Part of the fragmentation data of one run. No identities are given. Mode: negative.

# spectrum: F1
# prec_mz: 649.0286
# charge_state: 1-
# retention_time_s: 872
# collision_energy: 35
(630.3016 16)
(606.4274 9)
(588.2414 10)
(587.3182 7)
(514.7866 22)
(473.0803 6)
(461.2756 8)
(445.0233 100)
(426.9210 10)
(203.0403 5)
END

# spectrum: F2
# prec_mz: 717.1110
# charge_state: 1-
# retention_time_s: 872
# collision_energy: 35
(682.4925 7)
(619.1552 52)
(582.7487 5)
(512.9542 15)
(512.1765 5)
(475.2787 8)
(474.5742 6)
(464.2522 8)
(457.1370 6)
(450.9975 11)
(375.1449 100)
(337.2200 9)
(315.1330 5)
(240.8805 17)
END

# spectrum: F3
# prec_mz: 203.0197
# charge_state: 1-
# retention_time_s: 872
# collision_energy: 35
(184.9830 17)
(159.0080 13)
(141.9927 8)
(140.9976 92)
(129.0543 11)
(115.8874 5)
(114.9842 46)
(112.9860 4)
(98.0246 6)
(97.0017 100)
(87.0151 17)
(72.9342 11)
(69.0015 38)
END

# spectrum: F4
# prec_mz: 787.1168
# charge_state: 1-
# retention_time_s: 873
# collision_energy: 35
(727.9653 14)
(584.0446 23)
(495.9976 29)
(483.1343 41)
(445.9576 100)
(444.8936 96)
(383.9324 23)
(366.0523 26)
(353.3060 22)
(315.3157 40)
(249.1368 17)
END

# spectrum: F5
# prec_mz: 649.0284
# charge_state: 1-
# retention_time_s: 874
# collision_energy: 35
(630.1990 8)
(606.9613 7)
(606.2108 9)
(605.3048 6)
(588.3039 19)
(587.2984 5)
(586.4422 6)
(529.9528 5)
(511.3989 8)
(509.1882 8)
(445.0328 100)
(444.0153 5)
(426.9891 52)
(362.2870 5)
END

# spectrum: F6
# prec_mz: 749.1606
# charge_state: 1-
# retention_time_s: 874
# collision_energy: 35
(686.7204 11)
(661.6246 16)
(646.5599 16)
(605.0529 63)
(544.9568 28)
(508.9315 15)
(507.1994 17)
(483.1854 100)
(480.9744 31)
(430.0715 24)
(407.1460 16)
(312.7010 11)
END

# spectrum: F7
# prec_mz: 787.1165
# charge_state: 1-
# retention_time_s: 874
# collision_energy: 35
(770.1031 9)
(757.5507 19)
(700.0942 31)
(654.1837 43)
(638.3557 9)
(446.2518 100)
(444.9675 53)
(428.0847 78)
(427.1123 57)
(315.0871 10)
(240.8231 18)
END

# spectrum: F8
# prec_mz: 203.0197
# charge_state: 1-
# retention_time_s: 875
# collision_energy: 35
(184.8886 17)
(159.0316 12)
(140.9254 83)
(129.0002 8)
(114.9660 38)
(98.9901 4)
(96.9026 100)
(87.0138 10)
(79.0348 5)
(69.0430 41)
END

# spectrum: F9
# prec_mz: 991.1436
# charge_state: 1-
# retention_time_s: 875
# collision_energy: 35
(786.8314 100)
(731.1193 38)
END

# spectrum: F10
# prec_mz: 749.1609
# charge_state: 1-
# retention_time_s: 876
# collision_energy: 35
(675.2163 36)
(631.3493 25)
(612.9778 29)
(603.1099 20)
(584.2776 19)
(557.1867 55)
(545.0594 100)
(526.7030 72)
(497.0109 32)
(482.9824 78)
(465.0956 26)
(369.0912 20)
(351.1318 19)
(338.7990 34)
END

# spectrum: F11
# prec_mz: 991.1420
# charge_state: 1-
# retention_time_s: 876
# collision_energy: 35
(947.2051 100)
(930.9576 50)
(891.3334 54)
(886.5234 56)
(829.1675 63)
(498.9689 59)
END

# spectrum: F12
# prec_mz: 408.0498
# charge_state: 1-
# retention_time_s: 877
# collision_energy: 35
(390.1147 13)
(364.3316 64)
(330.8047 100)
(318.3536 23)
(310.3371 18)
(272.8513 48)
(271.9767 25)
(264.2171 60)
(258.3002 64)
(253.9719 18)
(204.1548 41)
(203.1322 34)
(181.8916 18)
END

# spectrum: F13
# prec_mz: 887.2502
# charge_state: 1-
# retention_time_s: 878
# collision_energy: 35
(765.8603 5)
(684.2678 8)
(646.1998 100)
(645.4371 23)
END

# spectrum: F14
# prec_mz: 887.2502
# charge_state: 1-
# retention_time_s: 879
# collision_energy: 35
(679.9276 12)
(646.2856 100)
(645.1782 49)
(599.0630 24)
(586.5308 5)
END

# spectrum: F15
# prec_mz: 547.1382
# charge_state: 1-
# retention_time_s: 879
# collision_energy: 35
(457.0170 4)
(412.9854 100)
(323.1452 8)
END

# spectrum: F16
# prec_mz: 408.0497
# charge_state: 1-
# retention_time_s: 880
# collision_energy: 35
(387.0259 79)
(364.0273 26)
(346.2051 37)
(345.2049 32)
(343.0095 20)
(333.2233 55)
(316.3378 15)
(308.2334 33)
(267.2978 18)
(261.9510 34)
(253.8623 11)
(203.9707 100)
(203.0762 15)
END

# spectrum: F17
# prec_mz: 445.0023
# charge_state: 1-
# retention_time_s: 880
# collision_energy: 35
(204.0806 98)
(203.0166 100)
END

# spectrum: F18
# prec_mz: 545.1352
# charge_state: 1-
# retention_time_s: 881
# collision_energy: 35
(457.1523 7)
(413.1003 100)
(204.8665 5)
(203.8466 12)
(203.0164 35)
END

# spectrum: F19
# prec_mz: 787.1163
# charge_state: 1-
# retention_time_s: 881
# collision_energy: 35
(771.0790 44)
(758.3785 47)
(689.2520 92)
(684.8596 55)
(638.9582 26)
(627.2076 50)
(623.2043 37)
(519.0984 20)
(465.0515 31)
(447.0784 100)
(445.5056 63)
(429.0593 61)
END

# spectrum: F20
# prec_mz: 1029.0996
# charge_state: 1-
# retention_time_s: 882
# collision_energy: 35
(786.7504 65)
(785.0698 100)
END

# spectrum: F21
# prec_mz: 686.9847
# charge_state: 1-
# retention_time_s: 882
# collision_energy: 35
(668.2114 7)
(483.0661 100)
(464.9880 4)
END

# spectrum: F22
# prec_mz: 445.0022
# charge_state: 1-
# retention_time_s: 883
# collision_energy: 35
(428.0394 7)
(204.0668 100)
(203.0083 100)
END

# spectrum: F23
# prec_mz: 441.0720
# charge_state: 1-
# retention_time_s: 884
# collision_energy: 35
(423.0220 46)
(397.0950 100)
(379.3067 33)
(350.4296 26)
(343.1985 47)
(341.1881 56)
(335.1205 72)
(329.0414 33)
(280.9687 48)
(258.8849 55)
(209.0334 19)
(192.9946 19)
END

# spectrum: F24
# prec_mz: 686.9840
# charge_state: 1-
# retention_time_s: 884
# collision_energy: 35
(668.1390 11)
(482.9630 100)
(464.9514 5)
END

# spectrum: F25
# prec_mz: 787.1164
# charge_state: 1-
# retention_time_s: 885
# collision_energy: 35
(770.9645 21)
(770.2637 12)
(753.1737 100)
(685.3622 25)
(647.1979 14)
(622.4879 12)
(585.3105 20)
(521.0610 15)
(459.8601 12)
(447.2158 55)
(446.0329 10)
(383.1740 11)
(336.9235 24)
(285.1444 13)
END

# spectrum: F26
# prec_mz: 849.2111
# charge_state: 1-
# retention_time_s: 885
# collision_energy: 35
(715.0949 100)
(645.1796 97)
(606.3782 25)
(589.1980 37)
(536.6805 69)
(507.0734 86)
END

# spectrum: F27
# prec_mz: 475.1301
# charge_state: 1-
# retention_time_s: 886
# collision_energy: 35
(459.4304 19)
(457.0557 100)
(437.9676 10)
(408.9910 10)
(395.1701 10)
(385.1947 25)
(374.2045 7)
(371.6889 11)
(362.8622 8)
(337.2711 12)
(281.0078 28)
(253.9466 14)
(165.1513 12)
(138.8402 12)
END

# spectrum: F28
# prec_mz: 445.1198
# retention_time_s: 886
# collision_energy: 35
(203.0213 100)
END

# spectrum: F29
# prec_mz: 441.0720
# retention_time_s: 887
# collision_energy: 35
(432.5294 36)
(424.3092 76)
(397.2908 37)
(366.9653 100)
(352.7770 14)
(309.1897 54)
(306.6775 26)
(304.8813 19)
(294.9780 33)
(268.1739 28)
(243.1375 29)
(193.2205 38)
(191.0828 37)
END

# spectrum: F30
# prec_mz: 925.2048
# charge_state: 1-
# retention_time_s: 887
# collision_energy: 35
(865.1797 72)
(847.0778 31)
(793.3597 80)
(715.3870 66)
(688.8516 32)
(688.1140 20)
(645.3157 100)
(482.9225 34)
(379.0030 31)
END

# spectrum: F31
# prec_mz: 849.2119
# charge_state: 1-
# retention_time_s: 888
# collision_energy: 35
(831.0664 50)
(751.1345 25)
(719.3047 47)
(699.9980 11)
(673.3439 28)
(645.1443 54)
(607.2532 100)
(606.1417 13)
(605.4758 32)
(540.4067 11)
(507.0636 70)
(430.8755 32)
END

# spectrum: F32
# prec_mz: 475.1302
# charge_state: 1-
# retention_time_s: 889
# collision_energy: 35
(457.3739 100)
(439.4283 23)
(428.9814 65)
(387.3024 18)
(360.1288 13)
(346.4008 15)
(339.2333 35)
(299.2986 13)
(281.3082 30)
(148.0289 13)
END

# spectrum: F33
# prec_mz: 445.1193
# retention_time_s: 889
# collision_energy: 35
(203.0200 100)
END

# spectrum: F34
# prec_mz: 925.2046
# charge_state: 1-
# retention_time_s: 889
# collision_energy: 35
(907.3959 57)
(847.1758 39)
(820.8828 64)
(733.1605 100)
(583.1037 15)
(564.8552 22)
(529.1604 43)
(522.0583 23)
END

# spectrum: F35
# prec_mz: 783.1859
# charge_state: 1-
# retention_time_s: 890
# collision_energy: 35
(691.0501 21)
(685.1473 35)
(683.3921 7)
(647.2078 27)
(645.2979 27)
(603.2047 7)
(501.1847 9)
(441.0622 100)
(438.6889 18)
(413.0859 13)
(373.4565 4)
END

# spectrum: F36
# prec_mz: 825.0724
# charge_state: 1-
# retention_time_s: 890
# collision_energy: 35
(483.0005 100)
(465.1786 5)
END

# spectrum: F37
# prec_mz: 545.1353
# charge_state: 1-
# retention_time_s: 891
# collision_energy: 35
(203.0024 100)
END

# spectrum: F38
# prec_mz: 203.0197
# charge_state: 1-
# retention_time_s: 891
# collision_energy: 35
(185.0207 17)
(158.9354 14)
(140.9028 84)
(129.0063 11)
(116.9061 4)
(115.0002 42)
(113.0532 5)
(96.9921 100)
(87.0229 15)
(78.9897 4)
(72.9703 10)
(68.9890 38)
END

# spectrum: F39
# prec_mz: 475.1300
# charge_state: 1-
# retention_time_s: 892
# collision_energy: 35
(457.9066 10)
(395.9553 6)
(389.2220 100)
(378.0921 4)
(328.0818 6)
(273.3202 6)
END

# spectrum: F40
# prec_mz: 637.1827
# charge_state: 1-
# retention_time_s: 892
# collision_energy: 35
(618.8600 4)
(539.0833 22)
(533.5123 8)
(499.3809 5)
(463.0825 4)
(433.3456 6)
(381.1519 6)
(295.1903 100)
END

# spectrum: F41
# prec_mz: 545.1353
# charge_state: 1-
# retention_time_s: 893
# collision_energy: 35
(203.0255 100)
END

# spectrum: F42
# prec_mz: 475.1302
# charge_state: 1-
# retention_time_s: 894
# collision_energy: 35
(458.0359 13)
(416.2921 8)
(401.9764 13)
(389.1750 100)
(386.4276 5)
(371.2303 6)
(359.8510 4)
(341.9700 6)
(325.2424 5)
(276.8796 4)
END

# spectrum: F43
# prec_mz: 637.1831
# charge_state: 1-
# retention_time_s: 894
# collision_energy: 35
(503.1224 23)
(501.8251 5)
(499.0541 5)
(463.2059 9)
(412.8481 7)
(346.1910 6)
(295.1913 100)
END

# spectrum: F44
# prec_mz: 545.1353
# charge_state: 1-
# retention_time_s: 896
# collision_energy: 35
(527.1696 8)
(502.0409 5)
(486.0438 7)
(447.9366 4)
(412.0752 8)
(342.2426 6)
(204.0526 100)
(203.0738 33)
(186.0363 7)
END

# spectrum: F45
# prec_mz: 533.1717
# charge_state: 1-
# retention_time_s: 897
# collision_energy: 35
(489.1522 4)
(399.1974 6)
(191.0614 100)
END

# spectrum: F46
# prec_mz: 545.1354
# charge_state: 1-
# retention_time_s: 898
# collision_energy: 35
(528.4160 9)
(527.7324 7)
(516.2535 4)
(501.9171 6)
(342.0093 5)
(204.0924 100)
(203.0883 23)
END

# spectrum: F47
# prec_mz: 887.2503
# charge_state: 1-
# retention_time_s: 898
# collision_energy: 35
(789.1077 5)
(673.1526 5)
(645.2486 100)
(544.9483 11)
(524.0778 5)
(500.9474 8)
(467.2402 6)
(383.2214 5)
END

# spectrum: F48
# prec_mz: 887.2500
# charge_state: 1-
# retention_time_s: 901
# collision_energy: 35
(797.2109 7)
(782.5979 6)
(645.3128 100)
(644.6874 19)
(642.9948 4)
(634.8224 10)
(621.0366 4)
(585.2767 7)
(383.2177 7)
END

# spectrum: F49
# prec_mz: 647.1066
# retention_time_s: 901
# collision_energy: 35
(615.2422 38)
(605.2191 100)
(587.2559 83)
(586.2708 34)
(573.1748 12)
(568.2823 10)
(555.3353 11)
(529.2938 9)
(514.3000 11)
(415.2517 34)
(397.1541 16)
(379.3521 8)
(304.9445 13)
(265.1725 16)
END

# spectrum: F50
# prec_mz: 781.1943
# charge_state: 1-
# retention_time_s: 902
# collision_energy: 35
(762.4299 17)
(748.4671 17)
(682.9882 14)
(645.1901 100)
(607.3383 8)
(570.7079 18)
(566.3559 49)
(548.0671 9)
(531.2567 11)
(508.0455 10)
(439.3783 28)
(438.7316 48)
(437.0438 22)
(318.2338 10)
END

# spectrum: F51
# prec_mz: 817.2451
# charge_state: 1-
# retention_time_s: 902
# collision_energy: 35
(718.9479 10)
(645.1842 100)
(474.9999 11)
(461.0443 4)
END

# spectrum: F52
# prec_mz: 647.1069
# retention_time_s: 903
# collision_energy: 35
(615.1675 40)
(605.3020 78)
(604.6014 9)
(587.2132 100)
(586.2851 24)
(585.6476 12)
(573.2433 8)
(514.3010 10)
(513.0471 8)
(415.2272 27)
(397.2730 18)
(305.1043 22)
(265.1576 19)
(244.9492 8)
END

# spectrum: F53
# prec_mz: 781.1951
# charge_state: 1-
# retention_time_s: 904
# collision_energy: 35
(749.6161 50)
(739.0925 32)
(738.3781 47)
(730.6756 29)
(647.1960 29)
(645.1009 65)
(643.4143 22)
(604.9649 20)
(589.2551 16)
(547.1951 19)
(515.0324 50)
(456.2964 21)
(438.9075 100)
(266.2772 15)
END

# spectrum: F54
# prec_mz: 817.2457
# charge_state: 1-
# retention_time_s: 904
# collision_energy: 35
(682.2245 4)
(645.2781 100)
(592.7106 8)
(567.2177 4)
(430.1440 5)
END

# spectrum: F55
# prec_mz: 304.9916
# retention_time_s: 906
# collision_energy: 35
(244.9693 7)
(132.9635 100)
(114.9998 7)
END

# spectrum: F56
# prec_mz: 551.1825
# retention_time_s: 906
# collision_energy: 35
(533.3224 10)
(208.9994 100)
END

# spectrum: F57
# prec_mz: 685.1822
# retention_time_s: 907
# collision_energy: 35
(667.0958 100)
(625.1518 10)
(581.2137 18)
(539.1207 6)
(521.1911 24)
(363.0324 5)
(345.1546 4)
(342.9515 54)
(321.0368 7)
END

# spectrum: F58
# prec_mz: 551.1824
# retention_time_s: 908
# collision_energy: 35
(533.4288 7)
(209.0753 100)
END

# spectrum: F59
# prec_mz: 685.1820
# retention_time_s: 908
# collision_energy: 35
(667.2294 100)
(625.2552 8)
(581.2727 17)
(539.1945 4)
(521.1789 25)
(362.9648 5)
(343.0000 50)
(321.0461 5)
(303.1395 7)
END

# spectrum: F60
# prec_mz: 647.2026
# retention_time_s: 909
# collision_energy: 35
(629.3276 10)
(615.1722 42)
(605.2431 99)
(587.3248 100)
(586.3350 15)
(573.3250 7)
(555.1544 10)
(529.2859 10)
(511.3895 7)
(415.2029 35)
(397.2248 17)
(305.0967 13)
(283.0679 9)
(265.1268 15)
END

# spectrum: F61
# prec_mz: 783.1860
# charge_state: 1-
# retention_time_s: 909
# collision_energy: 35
(685.2739 100)
(670.5826 12)
(648.9586 14)
(647.3266 48)
(645.3192 63)
(591.0026 8)
(564.1446 12)
(502.7296 6)
(498.0814 13)
(441.0335 48)
(343.0733 6)
(304.9124 7)
END

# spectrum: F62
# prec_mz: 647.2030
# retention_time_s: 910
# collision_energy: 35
(615.2977 36)
(605.2919 100)
(587.3263 76)
(586.2211 13)
(573.3098 5)
(569.2642 5)
(555.2338 7)
(529.3903 7)
(415.2675 22)
(397.0781 16)
(379.1051 6)
(305.0783 21)
(283.1558 7)
(265.1178 14)
END

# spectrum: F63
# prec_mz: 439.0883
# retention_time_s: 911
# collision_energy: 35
(421.0339 28)
(394.8792 4)
(341.1219 26)
(335.0262 18)
(305.1082 100)
(276.9792 14)
(259.0094 15)
(209.0893 5)
(191.1457 15)
END

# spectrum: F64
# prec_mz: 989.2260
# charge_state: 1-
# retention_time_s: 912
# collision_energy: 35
(646.9940 100)
END

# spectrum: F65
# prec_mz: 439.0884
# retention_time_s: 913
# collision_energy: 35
(420.9699 39)
(378.8351 14)
(377.1576 12)
(351.0528 6)
(348.9631 16)
(341.1806 45)
(335.0950 34)
(305.0214 100)
(302.3490 8)
(277.0405 6)
(258.9205 53)
(245.0311 7)
(208.9828 10)
(191.1423 34)
END

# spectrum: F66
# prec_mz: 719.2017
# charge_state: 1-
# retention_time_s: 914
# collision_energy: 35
(701.2562 51)
(647.0294 29)
(619.1291 89)
(586.7974 20)
(585.8880 24)
(585.1818 30)
(531.2636 18)
(526.9929 100)
(469.4787 23)
(422.8779 14)
(377.0665 88)
(375.9506 26)
(359.1303 19)
(246.9335 40)
END

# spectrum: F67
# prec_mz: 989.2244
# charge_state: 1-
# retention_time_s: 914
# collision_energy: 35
(777.0503 84)
(646.6136 53)
(482.6425 100)
END

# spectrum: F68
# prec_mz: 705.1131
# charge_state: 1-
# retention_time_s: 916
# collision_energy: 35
(687.0920 9)
(686.2220 60)
(663.8366 5)
(571.1746 6)
(559.0089 19)
(513.0602 32)
(495.0622 24)
(438.9094 7)
(363.0852 100)
(345.3079 7)
(302.9782 26)
(203.1653 9)
END

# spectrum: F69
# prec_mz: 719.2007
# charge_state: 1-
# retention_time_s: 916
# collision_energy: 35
(700.9863 15)
(646.8223 24)
(619.4283 24)
(606.0287 34)
(584.9461 52)
(582.8262 23)
(557.1463 40)
(527.1284 89)
(476.8517 30)
(421.2546 54)
(377.2480 100)
(374.8882 35)
(240.7400 37)
END

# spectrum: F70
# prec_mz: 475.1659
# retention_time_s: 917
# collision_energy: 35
(457.0313 37)
(456.0801 17)
(429.2025 16)
(412.8002 9)
(403.2581 8)
(393.8575 6)
(341.0400 100)
(303.0073 13)
(133.0869 17)
END

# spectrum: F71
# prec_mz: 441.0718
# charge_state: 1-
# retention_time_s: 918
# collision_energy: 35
(423.0500 100)
(395.1083 22)
(378.9622 25)
(352.9714 12)
(343.3194 44)
(341.1661 66)
(337.0861 90)
(329.0668 12)
(263.1669 10)
(243.0063 38)
(191.0273 47)
END

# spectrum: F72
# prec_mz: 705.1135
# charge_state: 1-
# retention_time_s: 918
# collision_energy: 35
(686.3372 9)
(607.0991 5)
(570.9916 4)
(529.0866 8)
(513.0569 11)
(505.9478 4)
(495.1600 5)
(463.1659 8)
(363.0775 100)
(344.9681 15)
(302.9750 15)
(258.9821 7)
END

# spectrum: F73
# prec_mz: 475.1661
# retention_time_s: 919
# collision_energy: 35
(457.1978 100)
(456.3833 46)
(438.9087 16)
(413.0104 18)
(394.9010 12)
(384.9780 18)
(371.1039 13)
(366.8358 12)
(359.2360 19)
(341.3037 79)
(333.1068 18)
(232.1710 9)
(157.1871 11)
(132.9749 47)
END

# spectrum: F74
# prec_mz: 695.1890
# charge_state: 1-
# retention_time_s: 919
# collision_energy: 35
(649.7984 9)
(648.2789 31)
(561.0341 19)
(490.7964 37)
(484.7997 30)
(361.2455 15)
(353.1226 100)
(217.1136 14)
END

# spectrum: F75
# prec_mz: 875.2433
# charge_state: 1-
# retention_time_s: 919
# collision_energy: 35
(828.5263 24)
(815.3958 14)
(770.3979 7)
(741.2623 52)
(738.8676 15)
(701.2325 14)
(698.2177 13)
(645.2221 100)
(623.2984 25)
(533.1761 11)
(489.3715 14)
END

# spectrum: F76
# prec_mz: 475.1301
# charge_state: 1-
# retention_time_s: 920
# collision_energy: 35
(457.4603 13)
(456.7800 100)
(413.2505 9)
(384.9752 5)
(371.2092 14)
(358.2652 6)
(341.3070 54)
(306.2963 6)
(280.0846 9)
(263.0764 4)
(133.1101 4)
END

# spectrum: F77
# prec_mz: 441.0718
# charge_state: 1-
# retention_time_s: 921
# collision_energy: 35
(422.8986 50)
(411.0034 100)
(405.1508 32)
(397.1004 29)
(388.3642 12)
(349.1624 15)
(343.0302 95)
(341.3446 28)
(337.0752 80)
(307.2713 12)
(304.9301 42)
(259.7549 25)
(190.9699 56)
(173.0450 16)
END

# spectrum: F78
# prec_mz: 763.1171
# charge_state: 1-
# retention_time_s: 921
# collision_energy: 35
(665.0076 12)
(642.7907 8)
(589.1346 7)
(583.2756 10)
(571.0496 10)
(525.2371 7)
(420.8414 100)
(316.9044 20)
(305.1304 5)
(259.1688 6)
(228.9713 7)
END

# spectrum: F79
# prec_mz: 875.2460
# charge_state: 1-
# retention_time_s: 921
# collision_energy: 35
(700.8220 100)
(671.0767 21)
(648.6357 77)
(645.1150 83)
(636.8992 55)
(567.4070 23)
(532.8663 81)
END

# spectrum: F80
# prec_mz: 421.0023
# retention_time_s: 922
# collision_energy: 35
(402.9243 5)
(191.0510 100)
END

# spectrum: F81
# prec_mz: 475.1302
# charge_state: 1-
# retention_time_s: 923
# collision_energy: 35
(457.1198 100)
(456.4922 36)
(412.9373 14)
(403.0265 11)
(397.4533 9)
(385.1641 21)
(371.1078 41)
(368.9084 7)
(341.1374 70)
(326.7294 9)
(281.0249 10)
(263.2924 11)
(190.9879 17)
(132.9741 21)
END

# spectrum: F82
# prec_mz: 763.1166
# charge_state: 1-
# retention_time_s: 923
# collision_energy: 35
(590.2061 4)
(552.7480 6)
(421.1141 100)
(340.9960 5)
(245.1237 11)
END

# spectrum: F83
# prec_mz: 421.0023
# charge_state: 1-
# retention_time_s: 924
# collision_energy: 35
(402.9863 5)
(317.0811 4)
(190.9893 100)
END

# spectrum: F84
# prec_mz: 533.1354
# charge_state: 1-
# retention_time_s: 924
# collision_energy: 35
(435.9781 35)
(192.1358 50)
(191.1189 100)
END

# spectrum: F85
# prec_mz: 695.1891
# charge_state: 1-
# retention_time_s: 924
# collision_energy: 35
(664.9459 17)
(662.9193 21)
(648.6312 22)
(596.9650 63)
(519.1434 64)
(504.9053 24)
(503.4761 30)
(502.7215 34)
(465.2112 95)
(379.9417 27)
(352.9686 100)
(261.0087 10)
END

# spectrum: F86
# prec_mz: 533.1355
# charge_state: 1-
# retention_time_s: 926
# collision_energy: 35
(515.9888 6)
(435.9773 21)
(357.8710 8)
(267.1200 4)
(192.0775 57)
(190.9514 100)
END

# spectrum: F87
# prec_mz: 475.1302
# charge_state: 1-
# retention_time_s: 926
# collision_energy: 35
(457.9314 39)
(439.8546 6)
(431.3880 8)
(414.0765 18)
(389.1135 100)
(344.7501 7)
(339.9915 6)
(338.0347 5)
(325.2711 6)
(272.2060 5)
END

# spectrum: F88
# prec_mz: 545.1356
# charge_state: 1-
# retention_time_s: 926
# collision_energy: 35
(527.0966 5)
(410.4447 6)
(408.7559 6)
(382.9659 6)
(362.8845 5)
(351.8160 5)
(307.8670 4)
(203.1280 100)
END

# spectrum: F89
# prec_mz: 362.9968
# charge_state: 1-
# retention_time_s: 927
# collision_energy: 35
(345.0315 5)
(302.9700 6)
(259.0614 4)
(190.9971 100)
(132.8654 7)
(111.0484 4)
END

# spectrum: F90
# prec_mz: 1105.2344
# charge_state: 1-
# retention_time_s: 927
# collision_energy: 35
(1085.9670 100)
END

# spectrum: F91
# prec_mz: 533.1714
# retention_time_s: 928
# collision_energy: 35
(191.0162 100)
END

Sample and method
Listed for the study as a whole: Petroselinum crispum, blank sample
MS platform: LTQ-FT (Thermo Fisher Scientific)
Sample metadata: cultivar: Paramount; treatment: greenhouse grown, 34S labeled; organism: Petroselinum crispum; tissue: shoot
Project: LC-MS analysis of parsley
